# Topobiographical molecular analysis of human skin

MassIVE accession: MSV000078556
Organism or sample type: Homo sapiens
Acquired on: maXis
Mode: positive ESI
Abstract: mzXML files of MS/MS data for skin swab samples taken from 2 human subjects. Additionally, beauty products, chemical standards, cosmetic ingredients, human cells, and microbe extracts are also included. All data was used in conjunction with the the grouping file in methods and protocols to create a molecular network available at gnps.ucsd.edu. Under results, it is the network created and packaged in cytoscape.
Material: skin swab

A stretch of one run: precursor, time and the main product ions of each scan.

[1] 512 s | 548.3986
strong (>30%): 173.1511 539.9109 540.4102 542.3885
medium (5-30%): 115.1117 117.0889 177.0833 214.1525 233.1781 269.7185 272.1959 272.6961 289.2357 295.2269 327.7548 337.1055 528.4946 528.6089 540.1816 541.9204 542.8888 546.3837

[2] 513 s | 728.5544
strong (>30%): 337.1028
medium (5-30%): 211.1349 338.1092 339.1123 691.4739 711.5380 725.5790 726.5024 726.5870
weak (<5%): 163.1083 181.0875 188.0968 198.1362 207.0411 239.0837 261.1030 291.1934 335.9325 365.1364 407.2339 413.2490 583.3857

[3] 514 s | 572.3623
strong (>30%): 127.1497 139.0675 183.0862 203.1377 227.1999 249.1331 250.1372 261.1098 262.1193 273.1645 295.9147 328.1221 328.1617 337.1044 338.1052 365.1318 379.2770 480.9781
medium (5-30%): 119.0899 145.0314 213.1359 214.1588

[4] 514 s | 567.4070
strong (>30%): 248.1268 266.1380 378.2598
medium (5-30%): 98.0999 121.0965 148.1196 157.1005 161.1306 175.1118 184.1072 193.1219 202.1168 203.1405 222.1369 249.1375 250.1278 267.1385 272.1861 295.1901 361.1876 448.7560 550.4327

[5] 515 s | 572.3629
strong (>30%): 131.0782 146.0941 225.1130 230.1252 261.1058 266.1389 267.1421 268.1927 288.1279 317.9349 337.1017 350.8902 371.2273 413.3634 461.7706 528.5096 539.4843 542.4207 569.2916 570.4734
medium (5-30%): 365.1327 569.8170

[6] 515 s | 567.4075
strong (>30%): 248.1262 266.1372
medium (5-30%): 109.0611 112.1093 119.0456 133.0866 174.1265 175.1036 184.1100 193.1282 195.1227 202.1186 203.1292 220.1290 249.1276 267.1381 301.3224 337.0963 365.1413 378.2619 552.4237 565.4057

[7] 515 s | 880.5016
strong (>30%): 177.0895 255.1620 341.2662 377.1969
medium (5-30%): 105.0296 201.1101 227.2329 240.2657 271.1376 283.0645 285.0986 399.1689 423.1899 462.8778 509.3053 537.2746 541.3823 577.2967 745.3310 763.4679 863.5125 876.6407

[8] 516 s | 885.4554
strong (>30%): 177.0872 178.0948 201.1094 341.2656 342.2622 346.1364 365.1330 377.1928 378.1954 423.1924 509.3039 545.2352 563.3522 572.3940 577.3104 599.2780 745.3344 763.4619 881.5456 882.5414 883.7005
medium (5-30%): 111.0419

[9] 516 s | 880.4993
strong (>30%): 105.0309 177.0877 201.1088 341.2653 342.2637 541.3739
medium (5-30%): 111.0425 165.0916 221.0655 255.1569 345.1302 377.1930 378.1980 400.1992 401.2196 542.3777 577.2961 687.4300 705.3489 745.3333 763.4626 863.5179

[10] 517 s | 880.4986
strong (>30%): 177.0882 341.2661 377.1941
medium (5-30%): 105.0323 111.0424 129.0519 141.0935 183.1020 201.1101 342.2679 343.2692 378.1937 541.3770 542.3723 545.2350 563.3549 577.2990 599.2748 705.3307 741.4741 745.3444 863.5075

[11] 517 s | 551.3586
strong (>30%): 535.4557
medium (5-30%): 117.9557 155.1454 177.0860 183.1023 190.9955 212.2341 215.1374 247.9315 283.1714 285.0078 295.1866 305.2347 341.3436 342.3398 368.2000 387.2951 477.9740 492.3770 509.9707 536.4579 536.9932

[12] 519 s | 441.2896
strong (>30%): 175.0137
medium (5-30%): 173.1267 176.0191 177.0173 177.1126 189.1591 194.0272 233.2179 239.1453 277.1683 281.2445 295.3200 299.0593 315.1661 323.2712 338.1044 357.9004 400.2074 405.3441 421.3405 425.4068 439.1659

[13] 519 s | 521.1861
strong (>30%): 157.0981 168.0941 177.0878 178.0903 197.1581 205.0407 218.0078 235.1438 264.1577 290.8239 301.1396 337.0998 365.1353 367.2243 432.3403 436.1976 466.3253 467.3242 475.3440 487.3478 518.3601 519.4099

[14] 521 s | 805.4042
strong (>30%): 365.1333
medium (5-30%): 109.0610 111.1158 185.1338 197.0269 199.1395 233.0691 283.2619 323.2926 337.1085 339.9384 355.1786 366.1359 367.1465 381.1845 383.2057 523.2852 649.5107 692.5534 749.5761 750.5726 801.5510

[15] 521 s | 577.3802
strong (>30%): 115.1116 173.1516 185.1335 231.1903 301.2188 327.7633 337.1005
medium (5-30%): 101.0998 115.0736 117.0900 141.1124 155.0959 175.1311 233.1688 250.2066 261.2091 262.1096 289.0735 289.2357 292.2155 365.1336 568.9249

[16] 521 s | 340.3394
strong (>30%): 105.0316 163.0735 338.1065
medium (5-30%): 154.1935 163.1432 212.1328 281.2544 337.1037 338.1883 338.3275

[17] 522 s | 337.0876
strong (>30%): 100.9719 101.0579 109.9661 133.0912 152.0973 285.6964 330.8467 335.1925

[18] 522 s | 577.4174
strong (>30%): 568.9308 569.4291
medium (5-30%): 115.1094 117.0882 136.0874 173.1503 175.1311 233.1685 262.1141 291.1529 298.7383 337.1038 337.3116 365.1255 427.3075 443.8504 562.5064 569.9358 571.4106 571.9128 575.3581 575.4160

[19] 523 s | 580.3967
strong (>30%): 173.1516 568.9353 569.4338 569.9335 571.4106 571.9126 577.4479 577.9460 578.4442
medium (5-30%): 115.0737 115.1100 117.0885 141.1129 232.2000 241.1974 243.9408 270.2152 298.7369 308.2434 540.4547 562.5140 577.4073

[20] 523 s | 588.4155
strong (>30%): 313.2348
medium (5-30%): 101.0574 111.0427 129.0519 151.1181 201.1094 314.2385 315.2389 459.2938 571.4233 572.4204 573.4083
weak (<5%): 102.0657 119.0834 231.1971 241.1804 277.2227 295.2243 329.1555 331.2397 365.1317 460.2846

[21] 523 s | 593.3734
strong (>30%): 251.1211 273.1695 313.2349 314.2364 315.2418 365.1339 481.2696 573.4208 590.8771 591.4526
medium (5-30%): 111.0425 112.0831 201.1127 220.1294 235.2443 277.1517 330.1637 352.8892 369.8884 410.2165 522.2335 532.4512

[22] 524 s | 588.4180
strong (>30%): 313.2345
medium (5-30%): 101.0581 111.0430 129.0526 201.1108 314.2378 329.1597 459.2927 571.4164
weak (<5%): 112.0448 202.1086 241.1771 331.2436 424.2715 441.2821 442.2873 460.2963 572.4227 573.4290

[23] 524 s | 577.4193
strong (>30%): 568.9304 569.4340 569.9395 571.4119
medium (5-30%): 101.0579 115.1122 117.0898 123.1243 173.1510 214.1487 231.1962 233.1758 241.1992 261.1089 265.1376 269.7156 337.1018 357.2837 366.1373 571.9154 572.9160 575.4019

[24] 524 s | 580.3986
strong (>30%): 173.1541 568.9304 569.4346 577.4451 577.9454 578.4463
medium (5-30%): 115.1105 117.0879 174.1536 231.1919 233.1703 270.2208 293.2140 295.2209 356.7803 563.3762 569.9301 571.4131 571.9138 572.4122 577.3940 578.4006

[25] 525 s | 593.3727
strong (>30%): 141.1116 183.0932 273.1710 314.2355 365.1357 591.3866 591.4568
medium (5-30%): 129.0533 137.0003 149.0599 169.1137 170.1105 173.1475 227.2358 251.1273 287.8646 319.2372 369.7888 405.3664 575.3652 590.3680 590.4453

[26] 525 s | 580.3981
strong (>30%): 115.1083 173.1511 568.9326 569.4360 569.9343 571.4106 577.4424 577.9457 578.4507
medium (5-30%): 117.0892 174.1505 233.1716 241.1910 243.1729 272.1946 289.2290 301.2131 330.2358 337.0958 503.3520 571.9120 578.4064

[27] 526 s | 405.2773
strong (>30%): 149.0216
medium (5-30%): 119.0833 121.0232 142.0729 145.1272 150.0217 158.9625 166.9077 175.9581 179.0918 191.1769 223.1157 227.1369 234.0382 251.0455 253.8677 321.1084 337.0918 353.2439 365.1306 381.3435 389.1794

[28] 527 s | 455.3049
strong (>30%): 175.0135
medium (5-30%): 141.1127 176.0155 193.0230 315.1730 329.2370 413.1848 453.3967
weak (<5%): 93.0871 95.0520 112.0882 143.0700 157.0003 162.9097 177.0834 193.9663 199.1320 238.9178 247.0309 282.1387 304.9640 413.2987

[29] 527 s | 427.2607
strong (>30%): 105.0315 107.0461 127.0741 136.1198 137.1237 187.0051 197.9768 223.1544 229.1941 245.2249 293.2736 307.2608 308.2664 330.1745 355.2835 361.8379 365.1318 370.2632 374.1949 399.0786 411.3502 425.2891

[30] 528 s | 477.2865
strong (>30%): 96.0860 177.0649 177.1178 179.1025 226.9453 260.0409 269.8591 309.0852 316.1861 337.1492 338.1511 365.1394 435.3544 457.3253 474.7805 475.3069 475.3724
medium (5-30%): 196.9932 337.1001

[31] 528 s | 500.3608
strong (>30%): 175.0129
medium (5-30%): 109.0984 125.1334 157.0059 171.0610 176.0157 177.0156 177.0909 179.1025 315.1681 316.1760 417.2327 455.3230 456.3297 463.2927
weak (<5%): 105.0286 123.0449 125.8595 135.1196 137.0888 193.0225 452.3643

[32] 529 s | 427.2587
strong (>30%): 172.0923 177.1602 307.2605 308.2654 425.2826
medium (5-30%): 111.0801 123.1133 127.0731 145.1177 151.1426 191.1742 192.1927 193.1890 209.1463 226.9423 233.1328 287.1197 371.3160 400.3824 409.3455 410.3897 424.2050

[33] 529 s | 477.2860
strong (>30%): 177.0199 337.1514
medium (5-30%): 127.0735 131.0918 132.0999 149.0211 173.1292 177.0905 196.9925 237.1142 303.1958 306.0516 308.8510 315.2852 337.1005 338.0933 338.1455 434.3350 435.3517 456.1949 458.3694 475.3658

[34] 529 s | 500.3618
strong (>30%): 175.0130
medium (5-30%): 141.1606 176.0138 193.0246 299.2586 315.1697 316.1705 455.3241 456.3322
weak (<5%): 105.0330 119.0790 121.1009 157.0058 177.0171 177.0875 221.1305 225.8862 292.0796 317.1767 324.2763 483.3675 498.4575

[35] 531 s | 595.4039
strong (>30%): 112.0845 141.1124
medium (5-30%): 91.0536 105.0316 113.0922 142.1165 143.1152 149.0576 173.1529 175.0118 195.0981 221.0774 221.1513 251.1667 290.0548 295.1868 305.2124 309.2601 407.2863 411.3610 453.0978 593.3958

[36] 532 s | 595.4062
strong (>30%): 141.1124
medium (5-30%): 112.0866 113.0903 134.1024 175.0142 221.1543 248.9440 295.1847 320.2969 525.3819 592.4606 593.3989
weak (<5%): 93.0680 98.0664 135.0758 140.9331 147.1173 195.0894 277.1684 422.3452 441.2804 526.3864

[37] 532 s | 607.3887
strong (>30%): 101.0959 155.1258 173.1534 177.1100 205.0067 213.1099 231.1974 243.1692 293.2022 298.7364 309.1797 337.0989 405.3108 423.3598 446.8379 482.8640 598.9649 601.4259 605.3914 605.4095 605.4217 605.8661

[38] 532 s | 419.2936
strong (>30%): 149.0218 417.1827
medium (5-30%): 119.0835 127.1471 128.1494 129.0523 150.0245 167.0297 201.1084 228.1781 229.0378 245.2282 255.1984 265.9574 271.2392 293.1757 337.1008 377.3242 378.9832 401.2180 402.2130 417.3101

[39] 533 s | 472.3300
strong (>30%): 175.0138 315.1703
medium (5-30%): 176.0183 193.0240 316.1725 455.3281
weak (<5%): 456.3321

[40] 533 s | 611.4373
strong (>30%): 423.3606 424.3617
medium (5-30%): 125.0926 135.0803 149.1323 155.1257 173.1512 200.1592 214.1528 231.1927 243.1810 285.2208 295.2241 347.2739 365.3218 401.2143 477.3130 561.3796 577.2906 601.4269 608.4168 609.4323

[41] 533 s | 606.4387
strong (>30%): 115.1088 117.0908 154.0948 173.1518 365.1325 423.3593 495.2913 597.9515 598.4567 599.4590 600.9332
medium (5-30%): 175.1321 250.1908 259.2016 270.2119 298.7431 301.2208 336.7604 586.4388 589.3829 596.7540 603.4673

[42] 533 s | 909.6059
strong (>30%): 175.0142 315.1680 455.3262
medium (5-30%): 157.0034 174.1038 176.0195 234.0718 240.1394 264.9661 273.1810 316.1737 317.1697 332.8751 417.3383 456.3251 457.2581 460.8568 600.4265 607.3986 890.2322 906.6386 906.7397

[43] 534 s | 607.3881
strong (>30%): 115.1101 173.1499 214.1510 231.1946 423.3607
medium (5-30%): 117.0874 155.1268 175.1302 232.1854 233.1726 243.1727 270.2198 272.1942 289.2345 290.2445 298.7383 330.2346 347.2778 365.1342 366.1317 598.9559 600.4471

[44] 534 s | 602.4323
strong (>30%): 129.0525 215.1252 327.2506 473.3096 585.4340
medium (5-30%): 101.0589 111.0410 115.1113 173.1510 197.1162 231.1947 233.1736 289.2315 328.2552 343.1720 345.2611 365.1313 455.3033 456.2983 474.3165 586.4421 587.4473

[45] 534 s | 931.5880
strong (>30%): 477.3087
medium (5-30%): 149.1158 175.0119 176.0189 177.0173 196.9945 203.1349 215.0647 305.1794 337.1528 366.2915 455.3303 456.3353 457.3355 478.3126 479.3181 495.3138 643.4173 678.0380 877.6183 929.1354 929.6748

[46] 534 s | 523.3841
strong (>30%): 521.2139
medium (5-30%): 98.9861 102.0898 105.0338 121.0966 145.1210 145.1393 149.0916 160.1152 195.1421 233.0904 240.1456 243.0979 244.0961 254.1816 311.2877 368.0477 383.2525 384.2557 411.2360 479.3136 520.3680

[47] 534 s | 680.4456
strong (>30%): 337.1036 365.1331 663.4537
medium (5-30%): 177.0861 284.2637 327.0750 338.1026 366.1356 383.1395 439.2024 440.2041 495.2713 496.2704 624.4955 664.4529 665.4573 677.6066
weak (<5%): 189.1190 328.0803 339.1068 367.1383 477.3704

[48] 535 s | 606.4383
strong (>30%): 173.1506 597.9532 598.4543 600.4288
medium (5-30%): 115.1101 117.0876 231.1929 233.1680 267.1551 272.1946 298.7385 301.2155 327.2485 365.1320 423.8322 495.2933 521.2103 598.9580 600.9344 601.4316 603.4767 604.4122

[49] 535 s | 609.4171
strong (>30%): 606.4673 606.9684 607.4152 607.4676
medium (5-30%): 115.1073 173.1534 232.1916 241.1983 249.2076 272.1975 277.2143 293.2158 295.2248 327.7586 477.3056 495.2947 597.9516 598.4526 598.9582 599.4595 600.4276 600.9244

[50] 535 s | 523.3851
strong (>30%): 243.0949 383.2521 521.2138
medium (5-30%): 105.0332 124.9956 145.1223 146.1126 191.0011 203.1434 225.1118 226.9472 243.0505 244.1012 257.1603 337.1035 380.3079 384.2560 385.2589 395.2117 399.1779 479.3083 481.3054

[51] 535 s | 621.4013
strong (>30%): 115.1121 131.0304 173.1503 255.1493 263.1376 292.2191 299.2554 309.1692 309.2707 365.1316 381.3244 411.3633 427.3034 436.3720 584.5008 586.9789 599.4575 617.4258 618.3005 618.4799 619.4081 619.5036

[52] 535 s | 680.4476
strong (>30%): 327.0753 337.1015 365.1330 366.1374 383.1388 439.2004 663.4504 664.4556
medium (5-30%): 251.0456 261.1092 283.2619 328.0805 338.1068 384.1467 440.2045 492.3333 495.2638 496.2676 551.3330 607.3892 608.4011 665.4560

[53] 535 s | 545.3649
strong (>30%): 163.1052 175.0206 185.1143 186.1158 223.0803 263.0860 265.0750 337.0962 338.1227 362.8409 424.9395 439.7509 450.3623 477.3111 525.3953 526.3775 526.4175 543.2729 543.3773

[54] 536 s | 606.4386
strong (>30%): 115.1094 173.1520 597.9525 598.4525 600.4322
medium (5-30%): 117.0898 174.1556 175.1302 214.1530 225.0756 231.1935 234.1717 269.7195 327.7569 357.2715 365.1338 395.3300 493.2749 598.9531 599.4601 600.9295 603.4259

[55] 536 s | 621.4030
strong (>30%): 115.1099 173.1528 177.0940 241.2343 269.7204 298.7395 477.3007 618.2981 618.4767 619.4164
medium (5-30%): 137.0934 203.1547 214.1530 293.1815 300.2638 330.1492 349.2570 388.2857 423.9153 463.3569 466.3532 612.9626

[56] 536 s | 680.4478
strong (>30%): 327.0748 337.1023 365.1338 383.1377 439.2009 663.4509 664.4547
medium (5-30%): 147.1139 251.0448 283.2581 328.0787 338.1068 339.1111 366.1354 384.1412 440.2034 495.2630 496.2661 607.3961 608.3905 665.4661
weak (<5%): 231.1940

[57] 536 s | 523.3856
strong (>30%): 243.0960 383.2503 521.2123
medium (5-30%): 98.9840 142.1677 145.1205 146.1229 187.0077 241.1478 244.0992 245.1077 285.2865 309.2004 327.1914 335.1969 354.8639 384.2542 385.2541 479.3196 489.9670 519.8327 521.4023

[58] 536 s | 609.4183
strong (>30%): 597.9532 598.9504 606.4645 606.9686 607.4680
medium (5-30%): 115.1099 173.1533 174.1510 214.1592 231.1914 269.7144 313.2410 327.7584 356.7872 424.3538 521.2050 598.4549 599.4598 600.4277 600.9304 606.4059 607.4116

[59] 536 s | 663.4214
strong (>30%): 327.0754 383.1387 384.1408 439.2026 551.3289 607.3864
medium (5-30%): 106.0343 213.1649 247.9379 251.0447 269.7120 283.2631 328.0802 329.0860 337.0960 368.2688 385.1429 440.2039 441.2028 495.2581 608.3915 661.4293

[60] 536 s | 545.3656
strong (>30%): 120.9683 121.1031 127.0399 141.1124 159.1129 171.1000 171.1390 185.1134 186.1147 199.0160 233.0842 235.0918 265.0779 274.2170 311.2034 405.2358 405.2664 423.8252 427.3607 509.3963 511.4311 542.2863

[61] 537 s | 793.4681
strong (>30%): 337.1029
medium (5-30%): 338.1042
weak (<5%): 313.2384 314.2365 339.1023 481.2704 681.3803

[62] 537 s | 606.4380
strong (>30%): 115.1093 173.1504 269.7147 365.1331 545.3807 597.9534 598.4570 598.9593 599.4581 600.4346
medium (5-30%): 117.0888 155.1281 174.1562 175.1334 225.0743 227.0830 270.2168 272.1960 351.8591 489.3098 493.2805 495.2755

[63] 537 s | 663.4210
strong (>30%): 327.0753 383.1400 439.2025 495.2575 551.3217 607.3885
medium (5-30%): 121.0659 251.0476 272.6948 307.1051 328.0807 363.2687 365.1355 382.1594 384.1421 385.1542 440.2020 441.2890 496.2691 521.2132 608.3913 661.4548
